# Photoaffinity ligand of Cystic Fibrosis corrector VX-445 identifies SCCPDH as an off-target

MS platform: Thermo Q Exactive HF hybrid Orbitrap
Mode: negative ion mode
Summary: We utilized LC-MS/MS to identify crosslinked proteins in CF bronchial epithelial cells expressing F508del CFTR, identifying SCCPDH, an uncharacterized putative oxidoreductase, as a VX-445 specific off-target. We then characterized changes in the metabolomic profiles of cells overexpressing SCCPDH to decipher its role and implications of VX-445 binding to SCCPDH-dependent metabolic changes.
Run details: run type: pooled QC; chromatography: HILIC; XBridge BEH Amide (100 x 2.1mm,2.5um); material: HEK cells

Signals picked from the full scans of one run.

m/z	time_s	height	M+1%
616.161	495	3.0e4	-
228.996	495	2.8e4	-
306.178	495	2.7e4	-
431.016	495	3.6e4	-
463.022	495	3.5e4	-
302.991	495	3.4e4	-
273.092	495	2.3e4	-
231.931	495	1.9e5	-
170.990	495	1.1e5	-
202.997	495	9.0e4	-
118.050	495	8.3e4	-
304.758	495	7.5e4	-
307.404	495	6.8e4	-
252.994	495	5.6e4	-
145.061	495	5.1e4	-
187.941	495	4.5e4	-
306.050	495	4.5e4	-
299.016	495	4.0e4	-
220.988	495	3.9e4	-
93.009	495	3.5e4	-
306.109	495	3.0e4	-
377.007	495	2.9e4	-
333.000	495	2.7e4	-
88.040	495	2.4e4	-
90.010	496	5.9e4	-
317.006	496	5.4e4	-
399.009	496	4.3e4	-
381.019	496	3.6e4	-
254.078	496	3.4e4	-
131.045	496	2.7e4	-
345.001	496	2.6e4	-
474.059	496	2.5e4	-
481.013	496	2.4e4	-
413.025	496	2.4e4	-
217.013	496	2.3e4	-
76.520	497	1.4e5	-
76.522	497	7.7e4	-
476.075	497	7.5e4	-
288.066	497	7.4e4	-
447.006	497	6.3e4	-
235.004	497	5.9e4	-
667.081	497	5.8e4	-
267.010	497	5.6e4	-
111.008	497	3.3e4	-
442.999	497	2.9e4	-
495.028	497	2.9e4	-
390.029	497	2.7e4	-
293.009	497	2.5e4	-
445.012	497	2.5e4	-
343.006	497	2.4e4	-
445.032	497	2.4e4	-
249.019	497	2.4e4	-
344.033	497	2.3e4	-
351.070	499	1.9e5	-
404.054	499	1.2e5	-
167.997	499	1.2e5	-
87.009	499	1.0e5	-
359.996	499	9.0e4	35
92.996	499	7.9e4	-
102.056	499	7.2e4	-
285.001	499	6.3e4	-
125.024	499	6.1e4	-
349.013	499	5.6e4	-
166.974	499	5.6e4	-
374.114	499	5.2e4	-
334.997	499	4.8e4	-
390.870	499	3.8e4	-
449.006	499	3.6e4	-
99.009	499	3.6e4	-
211.006	499	3.5e4	-
417.000	499	3.4e4	-
240.051	499	3.3e4	-
261.003	499	3.3e4	-
101.024	499	2.9e4	-
141.018	499	2.7e4	-
447.028	499	2.7e4	-
395.034	499	2.6e4	-
225.897	499	2.6e4	-
201.001	499	2.5e4	-
154.992	499	2.5e4	-
384.994	499	2.5e4	-
409.013	499	2.4e4	-
497.007	499	2.3e4	-
302.052	500	1.9e5	-
418.183	500	1.9e5	-
277.033	500	1.7e5	-
175.072	500	1.0e5	-
168.990	500	9.2e4	-
572.258	500	9.1e4	-
153.000	500	8.1e4	-
249.055	500	7.9e4	-
367.105	500	6.7e4	-
116.928	500	6.6e4	-
193.035	500	6.2e4	-
675.123	500	5.6e4	-
291.049	500	5.4e4	-
110.984	500	5.3e4	-
168.981	500	5.2e4	-
273.979	500	4.7e4	-
115.003	500	4.6e4	-
247.093	500	4.3e4	-
185.006	500	4.1e4	-
697.105	500	3.9e4	-
86.515	500	3.6e4	-
120.993	500	3.3e4	-
331.022	500	3.2e4	-
136.964	500	2.9e4	-
439.003	500	2.8e4	-
394.997	500	2.8e4	-
363.028	500	2.7e4	-
515.016	500	2.6e4	-
427.004	500	2.5e4	-
397.013	500	2.5e4	-
293.081	501	1.7e5	-
229.083	501	1.1e5	-
308.098	501	1.0e5	-
444.033	501	1.0e5	-
518.070	501	8.5e4	-
114.055	501	6.9e4	-
185.056	501	6.7e4	-
715.103	501	6.5e4	-
242.052	501	5.4e4	-
216.098	501	5.4e4	-
188.981	501	3.5e4	-
414.043	503	1.9e5	-
693.120	503	1.3e5	28
233.078	503	1.0e5	-
135.029	503	6.1e4	-
445.981	503	4.3e4	-
482.031	503	3.6e4	-
201.135	503	3.1e4	-
225.019	503	2.5e4	-
670.093	505	7.3e4	20
630.114	505	2.7e4	-
692.075	505	2.4e4	-
391.017	506	4.3e4	-
647.066	506	4.3e4	28
387.115	507	3.8e4	-
422.954	507	2.5e4	-
236.023	507	1.1e5	7
96.970	508	1.3e5	-
91.030	509	2.7e4	-
88.040	509	7.9e4	-
145.061	511	2.4e4	-
122.984	512	2.4e4	-
421.006	513	1.4e5	12
404.054	513	2.7e4	-
497.972	513	2.3e4	-
444.033	514	8.1e4	-
132.867	514	1.4e5	-
96.960	514	5.1e4	-
542.010	514	2.4e4	-
444.820	516	7.9e4	-
671.945	516	6.1e4	-
475.989	516	1.2e5	-
268.983	516	4.3e4	-
196.950	516	3.8e4	-
791.904	516	3.7e4	-
158.925	517	2.0e5	-
488.877	517	1.4e5	-
280.036	517	1.2e5	7
573.967	517	1.1e5	7
693.927	517	3.8e4	-
624.803	517	2.4e4	-
262.076	517	2.4e4	-
512.823	517	2.4e4	-
608.838	517	5.6e4	-
80.963	517	3.3e4	-
294.928	517	3.1e4	-
418.039	517	2.4e4	-
586.855	517	5.5e4	-
378.013	517	5.3e4	-
706.815	517	3.5e4	-
769.922	517	3.4e4	-
728.796	517	2.5e4	-
406.076	517	2.3e4	-
261.073	518	2.2e5	-
259.022	518	6.5e4	-
196.894	518	4.8e4	-
302.052	518	2.7e4	-
510.860	518	1.1e5	-
164.956	518	5.4e4	-
314.906	519	1.8e5	-
542.797	519	5.1e4	-
630.820	519	4.1e4	-
260.089	519	2.5e4	-
445.017	520	9.7e4	12
542.993	520	2.8e4	-
532.843	521	4.4e4	-
595.950	521	3.5e4	-
564.779	522	2.8e4	-
152.002	523	3.3e4	-
313.044	524	1.9e5	9
411.021	524	1.0e5	9
216.928	524	1.0e5	-
434.865	524	4.0e4	-
198.917	525	3.2e4	-
275.089	525	7.3e4	11
326.989	527	9.3e4	-
211.001	527	4.3e4	-
